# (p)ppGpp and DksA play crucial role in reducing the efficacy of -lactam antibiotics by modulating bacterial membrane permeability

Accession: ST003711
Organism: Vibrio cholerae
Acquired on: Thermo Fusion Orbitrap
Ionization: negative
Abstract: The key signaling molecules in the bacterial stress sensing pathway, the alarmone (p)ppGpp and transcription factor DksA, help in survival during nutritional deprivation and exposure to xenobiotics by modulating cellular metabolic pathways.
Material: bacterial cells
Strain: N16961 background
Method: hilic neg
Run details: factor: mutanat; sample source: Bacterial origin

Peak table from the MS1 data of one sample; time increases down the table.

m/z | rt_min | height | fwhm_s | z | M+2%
287.125 | 3.66 | 6.4e3 | 23 | - | -
133.015 | 3.69 | 3.2e4 | 18 | - | -
424.968 | 3.69 | 2.6e4 | 43 | 1 | -
196.073 | 3.69 | 1.3e4 | 35 | - | -
248.174 | 3.69 | 8.2e3 | 144 | - | -
512.916 | 3.69 | 7.9e3 | 18 | - | -
229.156 | 3.69 | 6.5e3 | 14 | - | -
532.974 | 3.69 | 5.5e3 | 16 | - | -
93.009 | 3.69 | 5.0e3 | 19 | - | -
565.988 | 3.72 | 1.6e4 | 18 | - | -
567.986 | 3.72 | 1.1e4 | 19 | - | -
603.962 | 3.72 | 9.0e3 | 23 | - | -
530.012 | 3.72 | 9.0e3 | 21 | - | -
345.001 | 3.72 | 8.8e3 | 43 | - | -
528.032 | 3.72 | 7.8e3 | 23 | - | -
396.154 | 3.72 | 7.7e3 | 44 | - | -
265.059 | 3.72 | 5.6e3 | 27 | - | -
490.869 | 3.74 | 3.6e4 | 51 | - | -
564.801 | 3.74 | 1.4e4 | 12 | - | -
562.804 | 3.74 | 1.0e4 | 11 | - | -
566.798 | 3.74 | 9.6e3 | 12 | - | -
302.172 | 3.74 | 9.1e3 | 21 | - | -
522.945 | 3.74 | 8.9e3 | 41 | - | -
415.942 | 3.74 | 8.6e3 | 48 | - | -
601.965 | 3.74 | 7.5e3 | 12 | - | -
208.048 | 3.74 | 7.1e3 | 23 | - | -
530.030 | 3.74 | 7.1e3 | 19 | - | -
476.892 | 3.74 | 6.0e3 | 39 | - | -
167.877 | 3.74 | 5.9e3 | 43 | - | -
514.913 | 3.74 | 4.9e3 | 37 | - | -
169.877 | 3.74 | 4.7e3 | 28 | - | -
639.921 | 3.77 | 7.9e3 | 11 | - | -
715.851 | 3.77 | 7.3e3 | 7 | - | -
327.115 | 3.77 | 7.2e3 | 32 | - | -
201.125 | 3.77 | 6.5e3 | 7 | - | -
641.918 | 3.77 | 6.5e3 | 19 | - | -
546.830 | 3.77 | 6.4e3 | 23 | - | -
178.037 | 3.77 | 6.3e3 | 11 | - | -
144.111 | 3.80 | 5.8e4 | 216 | - | -
233.155 | 3.80 | 4.2e4 | 209 | 1 | -
296.100 | 3.80 | 2.2e4 | 46 | - | -
225.972 | 3.80 | 1.2e4 | 20 | - | -
307.936 | 3.80 | 9.6e3 | 18 | - | -
141.092 | 3.80 | 7.7e3 | 103 | - | -
169.087 | 3.80 | 5.3e3 | 18 | - | -
171.030 | 3.83 | 1.4e4 | 7 | - | -
151.039 | 3.83 | 1.2e4 | 30 | - | -
268.793 | 3.83 | 8.7e3 | 50 | - | -
373.837 | 3.83 | 6.2e3 | 11 | - | -
468.248 | 3.83 | 5.4e3 | 50 | - | -
133.015 | 3.86 | 4.4e4 | 16 | - | -
184.831 | 3.86 | 3.7e4 | 46 | - | -
281.036 | 3.86 | 3.3e4 | 7 | - | -
333.884 | 3.86 | 3.3e4 | 18 | - | -
302.066 | 3.86 | 3.1e4 | 21 | - | -
234.004 | 3.86 | 1.8e4 | 20 | - | -
337.879 | 3.86 | 1.3e4 | 18 | - | -
246.074 | 3.86 | 1.1e4 | 55 | - | -
186.829 | 3.86 | 1.1e4 | 66 | - | -
269.055 | 3.86 | 8.2e3 | 35 | - | -
283.931 | 3.86 | 7.5e3 | 14 | - | -
343.742 | 3.86 | 7.3e3 | 30 | - | -
303.933 | 3.86 | 6.6e3 | 16 | - | -
160.844 | 3.86 | 5.4e3 | 62 | - | -
182.032 | 3.86 | 5.4e3 | 16 | - | -
341.745 | 3.86 | 5.4e3 | 32 | - | -
130.051 | 3.86 | 4.9e3 | 53 | - | -
182.834 | 3.89 | 3.5e4 | 44 | - | -
223.975 | 3.89 | 3.0e4 | 20 | - | -
297.907 | 3.89 | 2.8e4 | 18 | - | -
317.910 | 3.89 | 2.1e4 | 18 | - | -
299.905 | 3.89 | 1.9e4 | 18 | - | -
188.016 | 3.89 | 1.8e4 | 18 | - | -
336.159 | 3.89 | 1.7e4 | 11 | - | -
243.978 | 3.89 | 1.6e4 | 16 | - | -
259.952 | 3.89 | 1.4e4 | 18 | - | -
181.048 | 3.89 | 1.2e4 | 23 | - | -
259.816 | 3.89 | 1.2e4 | 32 | - | -
248.019 | 3.89 | 1.2e4 | 32 | - | -
281.933 | 3.89 | 1.1e4 | 16 | - | -
359.716 | 3.89 | 1.0e4 | 32 | - | -
294.179 | 3.89 | 9.4e3 | 110 | - | -
180.016 | 3.89 | 7.9e3 | 20 | - | -
321.904 | 3.89 | 7.6e3 | 18 | - | -
301.936 | 3.89 | 6.6e3 | 16 | - | -
162.842 | 3.89 | 6.5e3 | 35 | - | -
236.971 | 3.89 | 5.3e3 | 20 | - | -
102.064 | 3.89 | 5.0e3 | 32 | - | -
335.881 | 3.92 | 2.9e4 | 20 | - | -
112.896 | 3.92 | 2.7e4 | 51 | - | -
314.726 | 3.92 | 2.4e4 | 44 | - | -
102.957 | 3.92 | 2.2e4 | 46 | - | -
120.928 | 3.92 | 2.2e4 | 44 | - | -
319.907 | 3.92 | 1.7e4 | 18 | - | -
147.030 | 3.92 | 1.5e4 | 12 | - | -
112.897 | 3.92 | 1.2e4 | 76 | - | -
208.001 | 3.92 | 1.1e4 | 20 | - | -
655.379 | 3.92 | 1.1e4 | 7 | - | -
211.001 | 3.92 | 1.0e4 | 9 | - | -
261.949 | 3.92 | 9.4e3 | 18 | - | -
704.357 | 3.92 | 8.6e3 | 35 | - | -
245.975 | 3.92 | 8.4e3 | 14 | - | -
218.030 | 3.92 | 6.8e3 | 16 | - | -
218.947 | 3.92 | 6.2e3 | 25 | - | -
234.999 | 3.92 | 5.4e3 | 16 | - | -
551.105 | 3.92 | 4.8e3 | 9 | - | -
144.066 | 3.95 | 1.5e4 | 12 | - | -
162.940 | 3.95 | 1.1e4 | 30 | - | -
513.150 | 3.95 | 1.1e4 | 27 | - | -
168.858 | 3.95 | 1.0e4 | 62 | - | -
104.954 | 3.95 | 1.0e4 | 32 | - | -
444.247 | 3.95 | 9.1e3 | 11 | - | -
276.825 | 3.95 | 6.7e3 | 46 | - | -
136.997 | 3.95 | 6.3e3 | 103 | - | -
305.074 | 3.95 | 5.8e3 | 20 | - | -
408.946 | 3.95 | 5.6e3 | 64 | - | -
158.127 | 3.95 | 5.4e3 | 46 | - | -
146.966 | 3.98 | 2.4e4 | 28 | - | -
200.986 | 3.98 | 1.2e4 | 9 | - | -
404.632 | 3.98 | 1.0e4 | 41 | - | -
304.063 | 3.98 | 1.0e4 | 20 | - | -
158.939 | 3.98 | 6.9e3 | 126 | - | -
507.581 | 3.98 | 6.0e3 | 21 | - | -
280.812 | 3.98 | 5.6e3 | 23 | - | -
187.861 | 3.98 | 5.3e3 | 23 | - | -
192.959 | 3.98 | 4.8e3 | 16 | - | -
93.046 | 4.01 | 4.6e4 | 9 | - | -
316.723 | 4.01 | 4.4e4 | 43 | - | -
135.921 | 4.01 | 3.8e4 | 44 | - | -
327.095 | 4.01 | 2.3e4 | 11 | - | -
256.903 | 4.01 | 1.8e4 | 27 | - | -
130.957 | 4.01 | 9.9e3 | 71 | - | -
330.835 | 4.01 | 8.0e3 | 25 | - | -
486.554 | 4.01 | 7.7e3 | 39 | - | -
154.037 | 4.01 | 7.6e3 | 85 | - | -
351.988 | 4.01 | 6.2e3 | 30 | - | -
226.816 | 4.01 | 5.8e3 | 37 | - | -
314.731 | 4.01 | 5.5e3 | 20 | - | -
182.970 | 4.01 | 5.5e3 | 30 | - | -
114.934 | 4.01 | 5.3e3 | 30 | - | -
285.084 | 4.01 | 5.3e3 | 20 | - | -
240.929 | 4.01 | 5.3e3 | 20 | - | -
278.822 | 4.01 | 5.2e3 | 37 | - | -
257.151 | 4.04 | 5.5e4 | 11 | 1 | -
157.123 | 4.04 | 4.8e4 | 215 | - | -
119.947 | 4.04 | 4.3e4 | 37 | - | -
248.033 | 4.04 | 2.3e4 | 53 | - | -
336.692 | 4.04 | 2.0e4 | 43 | - | -
222.030 | 4.04 | 1.4e4 | 51 | - | -
137.918 | 4.04 | 1.3e4 | 41 | - | -
285.783 | 4.04 | 8.6e3 | 43 | - | -
153.030 | 4.04 | 8.3e3 | 44 | - | -
266.796 | 4.04 | 7.5e3 | 48 | - | -
122.033 | 4.04 | 7.0e3 | 183 | - | -
108.021 | 4.04 | 7.0e3 | 115 | - | -
598.477 | 4.04 | 6.4e3 | 34 | - | -
974.132 | 4.04 | 6.2e3 | 23 | - | -
374.802 | 4.04 | 5.5e3 | 11 | - | -
126.020 | 4.04 | 5.2e3 | 48 | - | -
318.720 | 4.07 | 2.9e4 | 43 | - | -
149.045 | 4.07 | 2.8e4 | 12 | - | -
255.822 | 4.07 | 2.7e4 | 53 | - | -
257.819 | 4.07 | 2.6e4 | 57 | 3 | -
406.630 | 4.07 | 2.1e4 | 39 | - | -
118.918 | 4.07 | 1.9e4 | 57 | - | -
688.384 | 4.07 | 1.5e4 | 37 | - | -
106.041 | 4.07 | 1.1e4 | 99 | - | -
616.448 | 4.07 | 1.1e4 | 28 | - | -
538.521 | 4.07 | 1.1e4 | 32 | - | -
632.422 | 4.07 | 8.4e3 | 30 | - | -
361.713 | 4.07 | 7.2e3 | 34 | - | -
708.352 | 4.07 | 7.1e3 | 32 | - | -
382.886 | 4.07 | 6.8e3 | 87 | - | -
338.689 | 4.07 | 6.0e3 | 30 | - | -
990.106 | 4.07 | 5.7e3 | 21 | - | -
127.015 | 4.07 | 5.0e3 | 62 | - | -
183.103 | 4.07 | 4.8e3 | 9 | - | -
433.649 | 4.07 | 4.7e3 | 25 | - | -
299.100 | 4.07 | 4.7e3 | 16 | - | -
293.176 | 4.10 | 4.7e4 | 179 | - | -
390.082 | 4.10 | 4.5e4 | 44 | - | -
260.762 | 4.10 | 3.5e4 | 43 | - | -
482.559 | 4.10 | 2.5e4 | 37 | - | -
408.627 | 4.10 | 2.2e4 | 39 | - | -
392.653 | 4.10 | 1.6e4 | 43 | - | -
540.518 | 4.10 | 1.5e4 | 35 | - | -
389.291 | 4.10 | 1.4e4 | 207 | - | -
199.072 | 4.10 | 1.4e4 | 9 | - | -
556.492 | 4.10 | 1.3e4 | 35 | - | -
262.759 | 4.10 | 1.2e4 | 35 | - | -
464.015 | 4.10 | 1.2e4 | 37 | - | -
686.386 | 4.10 | 1.1e4 | 25 | - | -
394.650 | 4.10 | 1.0e4 | 35 | - | -
558.489 | 4.10 | 1.0e4 | 37 | - | -
117.929 | 4.10 | 1.0e4 | 43 | - | -
417.101 | 4.10 | 9.5e3 | 25 | - | -
388.658 | 4.10 | 8.2e3 | 41 | - | -
115.921 | 4.10 | 7.9e3 | 92 | - | -
509.578 | 4.10 | 7.7e3 | 35 | - | -
988.108 | 4.10 | 7.5e3 | 35 | - | -
